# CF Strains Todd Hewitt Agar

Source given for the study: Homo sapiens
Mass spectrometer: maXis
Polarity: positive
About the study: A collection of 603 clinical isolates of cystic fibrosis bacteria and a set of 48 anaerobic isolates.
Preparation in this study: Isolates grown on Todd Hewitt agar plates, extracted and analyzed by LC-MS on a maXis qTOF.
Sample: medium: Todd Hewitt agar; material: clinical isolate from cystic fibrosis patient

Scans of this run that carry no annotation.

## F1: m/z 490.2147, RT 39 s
m/z 84.082, Int. 17; m/z 129.065, Int. 13; m/z 129.101, Int. 11; m/z 159.076, Int. 11; m/z 169.097, Int. 14; m/z 171.077, Int. 27; m/z 181.065, Int. 12; m/z 185.090, Int. 11; m/z 189.088, Int. 35; m/z 203.103, Int. 100; m/z 217.081, Int. 66; m/z 228.130, Int. 16; m/z 261.143, Int. 18; m/z 288.120, Int. 11

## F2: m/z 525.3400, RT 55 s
m/z 110.074, Int. 24; m/z 147.109, Int. 12; m/z 175.115, Int. 16; m/z 181.108, Int. 11; m/z 199.111, Int. 10; m/z 217.118, Int. 14; m/z 244.165, Int. 71; m/z 254.159, Int. 14; m/z 283.155, Int. 10; m/z 294.138, Int. 14; m/z 334.159, Int. 9; m/z 341.218, Int. 100; m/z 342.222, Int. 19; m/z 369.114, Int. 10

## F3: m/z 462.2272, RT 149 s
m/z 110.069, Int. 21; m/z 111.058, Int. 12; m/z 115.081, Int. 11; m/z 146.061, Int. 24; m/z 187.102, Int. 12; m/z 188.071, Int. 100; m/z 201.129, Int. 14; m/z 205.099, Int. 29; m/z 223.051, Int. 20; m/z 245.108, Int. 15; m/z 246.104, Int. 12; m/z 248.105, Int. 13; m/z 280.066, Int. 14; m/z 293.185, Int. 13

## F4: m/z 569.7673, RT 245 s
m/z 169.135, Int. 47; m/z 197.129, Int. 28; m/z 229.155, Int. 39; m/z 376.218, Int. 23; m/z 441.214, Int. 38; m/z 441.718, Int. 23; m/z 473.273, Int. 48; m/z 512.746, Int. 23; m/z 525.259, Int. 100; m/z 525.761, Int. 44; m/z 526.250, Int. 28; m/z 561.251, Int. 83; m/z 561.752, Int. 27; m/z 569.767, Int. 93

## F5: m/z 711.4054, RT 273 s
m/z 227.104, Int. 44; m/z 229.156, Int. 21; m/z 251.810, Int. 14; m/z 328.125, Int. 19; m/z 342.180, Int. 19; m/z 344.179, Int. 100; m/z 345.182, Int. 16; m/z 397.246, Int. 22; m/z 475.798, Int. 16; m/z 496.309, Int. 16; m/z 497.310, Int. 17; m/z 571.254, Int. 14; m/z 583.326, Int. 27; m/z 584.340, Int. 15

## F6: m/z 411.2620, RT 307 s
m/z 110.072, Int. 12; m/z 113.076, Int. 9; m/z 118.064, Int. 9; m/z 131.011, Int. 10; m/z 157.007, Int. 11; m/z 157.090, Int. 10; m/z 181.017, Int. 9; m/z 191.002, Int. 11; m/z 233.181, Int. 11; m/z 270.242, Int. 100; m/z 271.246, Int. 39; m/z 281.976, Int. 10; m/z 284.974, Int. 10; m/z 357.892, Int. 11

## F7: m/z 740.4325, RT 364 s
m/z 115.036, Int. 11; m/z 131.999, Int. 8; m/z 135.005, Int. 9; m/z 203.946, Int. 8; m/z 285.136, Int. 9; m/z 310.234, Int. 10; m/z 382.261, Int. 10; m/z 393.119, Int. 9; m/z 417.474, Int. 11; m/z 437.190, Int. 16; m/z 453.189, Int. 100; m/z 454.190, Int. 34; m/z 499.720, Int. 12; m/z 632.296, Int. 9

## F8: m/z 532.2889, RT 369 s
m/z 89.056, Int. 4; m/z 118.943, Int. 4; m/z 119.085, Int. 7; m/z 135.079, Int. 14; m/z 242.110, Int. 5; m/z 249.026, Int. 5; m/z 281.815, Int. 4; m/z 437.192, Int. 100; m/z 437.258, Int. 8; m/z 438.196, Int. 49; m/z 438.249, Int. 5; m/z 439.195, Int. 14; m/z 440.198, Int. 10; m/z 467.211, Int. 5

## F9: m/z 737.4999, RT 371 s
m/z 115.079, Int. 9; m/z 117.090, Int. 10; m/z 175.033, Int. 9; m/z 175.831, Int. 10; m/z 351.255, Int. 9; m/z 435.719, Int. 11; m/z 437.193, Int. 67; m/z 438.195, Int. 27; m/z 438.248, Int. 9; m/z 439.188, Int. 12; m/z 529.018, Int. 9; m/z 643.315, Int. 9; m/z 658.934, Int. 10; m/z 737.502, Int. 100

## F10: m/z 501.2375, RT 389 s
m/z 167.021, Int. 14; m/z 316.900, Int. 11; m/z 317.145, Int. 31; m/z 317.195, Int. 15; m/z 318.149, Int. 12; m/z 335.154, Int. 100; m/z 336.157, Int. 24; m/z 337.156, Int. 19; m/z 353.165, Int. 66; m/z 354.130, Int. 11; m/z 354.170, Int. 15; m/z 355.172, Int. 12; m/z 409.189, Int. 62; m/z 410.191, Int. 40

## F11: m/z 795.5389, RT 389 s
m/z 116.079, Int. 10; m/z 118.094, Int. 17; m/z 202.098, Int. 14; m/z 282.125, Int. 10; m/z 285.145, Int. 10; m/z 291.040, Int. 10; m/z 367.249, Int. 11; m/z 423.199, Int. 10; m/z 431.100, Int. 12; m/z 611.695, Int. 11; m/z 615.211, Int. 10; m/z 654.058, Int. 11; m/z 697.903, Int. 12; m/z 795.542, Int. 100

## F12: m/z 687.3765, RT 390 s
m/z 120.983, Int. 3; m/z 317.142, Int. 9; m/z 323.157, Int. 6; m/z 335.153, Int. 23; m/z 336.154, Int. 10; m/z 339.144, Int. 4; m/z 353.160, Int. 14; m/z 409.189, Int. 100; m/z 410.194, Int. 21; m/z 411.193, Int. 7; m/z 412.189, Int. 3; m/z 413.282, Int. 3; m/z 436.141, Int. 3; m/z 595.319, Int. 8

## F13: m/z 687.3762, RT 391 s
m/z 295.691, Int. 3; m/z 317.141, Int. 11; m/z 318.144, Int. 3; m/z 323.155, Int. 3; m/z 335.153, Int. 20; m/z 336.157, Int. 8; m/z 353.161, Int. 15; m/z 354.162, Int. 7; m/z 409.189, Int. 100; m/z 409.259, Int. 4; m/z 410.191, Int. 22; m/z 411.193, Int. 6; m/z 595.327, Int. 6; m/z 596.332, Int. 4

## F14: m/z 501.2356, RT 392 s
m/z 223.167, Int. 13; m/z 313.147, Int. 11; m/z 315.950, Int. 10; m/z 317.143, Int. 33; m/z 318.146, Int. 15; m/z 335.152, Int. 100; m/z 336.156, Int. 37; m/z 337.152, Int. 17; m/z 339.145, Int. 11; m/z 342.065, Int. 10; m/z 353.164, Int. 81; m/z 354.172, Int. 10; m/z 409.189, Int. 68; m/z 410.189, Int. 22

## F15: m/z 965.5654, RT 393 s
m/z 169.021, Int. 13; m/z 205.003, Int. 12; m/z 210.078, Int. 16; m/z 264.089, Int. 12; m/z 315.000, Int. 11; m/z 317.156, Int. 14; m/z 409.191, Int. 100; m/z 409.268, Int. 13; m/z 410.195, Int. 39; m/z 513.041, Int. 11; m/z 518.160, Int. 11; m/z 649.066, Int. 13; m/z 737.081, Int. 12; m/z 875.230, Int. 12

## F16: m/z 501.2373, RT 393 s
m/z 78.077, Int. 11; m/z 228.794, Int. 12; m/z 317.144, Int. 26; m/z 318.148, Int. 18; m/z 319.144, Int. 12; m/z 323.210, Int. 11; m/z 335.153, Int. 70; m/z 347.069, Int. 12; m/z 351.155, Int. 10; m/z 352.781, Int. 10; m/z 353.167, Int. 75; m/z 355.166, Int. 16; m/z 365.165, Int. 12; m/z 409.188, Int. 100

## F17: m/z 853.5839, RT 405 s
m/z 106.048, Int. 11; m/z 115.081, Int. 12; m/z 117.089, Int. 11; m/z 151.008, Int. 10; m/z 159.094, Int. 10; m/z 261.067, Int. 14; m/z 274.969, Int. 11; m/z 326.363, Int. 14; m/z 409.369, Int. 13; m/z 550.880, Int. 11; m/z 621.014, Int. 14; m/z 808.020, Int. 12; m/z 832.118, Int. 12; m/z 853.587, Int. 100

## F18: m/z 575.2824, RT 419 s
m/z 135.116, Int. 10; m/z 150.066, Int. 11; m/z 195.009, Int. 9; m/z 231.172, Int. 9; m/z 242.162, Int. 10; m/z 327.257, Int. 11; m/z 373.254, Int. 9; m/z 399.720, Int. 9; m/z 455.334, Int. 8; m/z 481.216, Int. 11; m/z 499.336, Int. 11; m/z 515.217, Int. 10; m/z 559.371, Int. 10; m/z 575.286, Int. 100

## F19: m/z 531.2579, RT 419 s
m/z 89.058, Int. 18; m/z 121.105, Int. 18; m/z 187.115, Int. 14; m/z 298.277, Int. 15; m/z 331.213, Int. 14; m/z 339.177, Int. 14; m/z 342.918, Int. 15; m/z 367.149, Int. 15; m/z 375.236, Int. 19; m/z 437.183, Int. 26; m/z 439.176, Int. 15; m/z 454.015, Int. 16; m/z 455.198, Int. 19; m/z 531.254, Int. 100

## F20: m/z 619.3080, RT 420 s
m/z 121.068, Int. 10; m/z 131.004, Int. 13; m/z 133.085, Int. 11; m/z 244.167, Int. 10; m/z 309.180, Int. 11; m/z 357.944, Int. 10; m/z 376.235, Int. 11; m/z 392.874, Int. 12; m/z 397.252, Int. 10; m/z 431.938, Int. 10; m/z 512.190, Int. 10; m/z 602.218, Int. 10; m/z 617.351, Int. 12; m/z 619.309, Int. 100

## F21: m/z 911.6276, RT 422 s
m/z 50.919, Int. 12; m/z 101.094, Int. 11; m/z 118.099, Int. 18; m/z 130.995, Int. 12; m/z 186.064, Int. 12; m/z 323.249, Int. 12; m/z 363.040, Int. 15; m/z 398.101, Int. 12; m/z 487.222, Int. 11; m/z 565.170, Int. 11; m/z 572.262, Int. 12; m/z 751.333, Int. 14; m/z 767.174, Int. 15; m/z 911.622, Int. 100

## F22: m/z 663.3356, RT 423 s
m/z 148.042, Int. 11; m/z 172.126, Int. 9; m/z 175.128, Int. 10; m/z 247.222, Int. 12; m/z 449.094, Int. 10; m/z 464.809, Int. 9; m/z 476.973, Int. 9; m/z 496.259, Int. 10; m/z 543.374, Int. 10; m/z 555.064, Int. 11; m/z 555.528, Int. 10; m/z 563.408, Int. 10; m/z 661.454, Int. 51; m/z 663.337, Int. 100

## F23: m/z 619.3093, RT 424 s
m/z 132.104, Int. 4; m/z 239.082, Int. 4; m/z 283.215, Int. 4; m/z 340.251, Int. 4; m/z 364.948, Int. 4; m/z 370.399, Int. 4; m/z 391.674, Int. 4; m/z 415.129, Int. 4; m/z 483.758, Int. 4; m/z 499.360, Int. 11; m/z 499.608, Int. 5; m/z 500.369, Int. 4; m/z 583.982, Int. 4; m/z 619.310, Int. 100

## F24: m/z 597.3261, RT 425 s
m/z 192.028, Int. 10; m/z 255.159, Int. 10; m/z 299.099, Int. 10; m/z 305.042, Int. 9; m/z 317.057, Int. 10; m/z 336.248, Int. 8; m/z 383.090, Int. 8; m/z 391.312, Int. 8; m/z 409.671, Int. 8; m/z 442.116, Int. 9; m/z 517.276, Int. 10; m/z 517.373, Int. 100; m/z 518.373, Int. 59; m/z 519.375, Int. 16

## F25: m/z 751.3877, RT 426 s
m/z 104.049, Int. 13; m/z 129.105, Int. 22; m/z 131.084, Int. 13; m/z 183.115, Int. 13; m/z 202.124, Int. 16; m/z 231.081, Int. 19; m/z 244.141, Int. 12; m/z 355.235, Int. 13; m/z 427.192, Int. 13; m/z 483.793, Int. 14; m/z 597.847, Int. 13; m/z 650.457, Int. 28; m/z 742.072, Int. 13; m/z 751.389, Int. 100

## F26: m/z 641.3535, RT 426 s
m/z 159.852, Int. 13; m/z 173.090, Int. 14; m/z 186.072, Int. 15; m/z 199.075, Int. 15; m/z 205.049, Int. 18; m/z 208.775, Int. 16; m/z 246.998, Int. 16; m/z 257.135, Int. 14; m/z 314.013, Int. 20; m/z 342.087, Int. 13; m/z 485.014, Int. 14; m/z 561.395, Int. 100; m/z 562.401, Int. 37; m/z 563.404, Int. 13

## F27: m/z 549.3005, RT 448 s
m/z 102.116, Int. 17; m/z 110.078, Int. 13; m/z 135.118, Int. 12; m/z 215.106, Int. 11; m/z 233.111, Int. 21; m/z 235.167, Int. 12; m/z 247.185, Int. 11; m/z 270.952, Int. 12; m/z 298.838, Int. 12; m/z 355.823, Int. 12; m/z 379.171, Int. 100; m/z 380.173, Int. 29; m/z 432.269, Int. 12; m/z 549.297, Int. 11

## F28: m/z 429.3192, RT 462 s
m/z 110.105, Int. 8; m/z 119.090, Int. 6; m/z 156.985, Int. 8; m/z 172.985, Int. 10; m/z 206.974, Int. 11; m/z 233.876, Int. 10; m/z 246.838, Int. 7; m/z 324.329, Int. 13; m/z 355.253, Int. 7; m/z 356.952, Int. 7; m/z 413.344, Int. 8; m/z 421.222, Int. 8; m/z 427.204, Int. 9; m/z 429.317, Int. 100

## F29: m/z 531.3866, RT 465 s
m/z 89.008, Int. 13; m/z 133.068, Int. 9; m/z 153.131, Int. 9; m/z 171.141, Int. 10; m/z 175.041, Int. 11; m/z 180.074, Int. 12; m/z 237.132, Int. 9; m/z 280.156, Int. 10; m/z 323.249, Int. 9; m/z 391.285, Int. 11; m/z 393.194, Int. 10; m/z 408.240, Int. 10; m/z 489.995, Int. 10; m/z 531.388, Int. 100

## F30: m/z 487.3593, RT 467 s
m/z 84.082, Int. 10; m/z 101.108, Int. 9; m/z 125.109, Int. 12; m/z 148.033, Int. 11; m/z 171.085, Int. 10; m/z 190.039, Int. 9; m/z 210.115, Int. 10; m/z 241.005, Int. 9; m/z 246.108, Int. 10; m/z 251.164, Int. 12; m/z 291.136, Int. 10; m/z 296.335, Int. 10; m/z 331.197, Int. 9; m/z 487.361, Int. 100
